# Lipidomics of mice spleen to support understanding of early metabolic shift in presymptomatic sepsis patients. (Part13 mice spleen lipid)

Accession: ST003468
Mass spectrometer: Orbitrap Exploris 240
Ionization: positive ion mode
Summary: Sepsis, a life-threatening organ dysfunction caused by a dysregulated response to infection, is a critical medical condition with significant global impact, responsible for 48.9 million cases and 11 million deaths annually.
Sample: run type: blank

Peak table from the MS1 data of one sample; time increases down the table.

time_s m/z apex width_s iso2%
540 760.226 5.3e4 44 -
548 272.876 6.8e4 525 -
551 266.927 4.8e4 109 -
553 677.335 5.4e4 9 -
553 660.309 4.9e4 7 -
555 734.569 5.6e4 21 -
558 511.355 8.8e4 8 -
558 803.590 5.0e4 15 -
559 1194.817 6.2e4 44 -
567 834.218 1.2e5 13 67
573 745.548 5.3e4 21 -
574 779.237 6.1e4 3 -
575 760.584 5.1e4 16 -
577 922.685 4.9e4 37 -
577 690.264 1.3e5 9 -
577 791.232 6.3e4 9 -
578 788.233 2.3e5 9 58
580 551.345 5.3e4 63 -
587 778.580 5.0e4 14 -
593 810.603 7.0e4 22 -
598 720.538 5.6e4 54 -
604 837.219 9.8e4 21 -
604 745.547 4.8e4 6 -
606 798.263 5.1e4 22 -
606 612.162 4.8e4 30 -
606 753.564 7.8e4 26 -
608 836.219 1.6e5 23 -
608 777.575 5.0e4 8 -
609 617.886 4.8e4 12 -
610 838.218 5.6e4 18 -
610 869.145 5.9e4 30 -
612 731.535 6.7e4 16 -
612 791.585 5.5e4 7 -
612 779.236 5.7e4 132 -
614 734.528 5.0e4 57 -
616 379.014 1.8e5 3 -
616 772.566 6.0e4 6 -
616 371.227 5.0e4 24 -
617 835.220 2.0e5 23 -
618 951.707 6.2e4 9 -
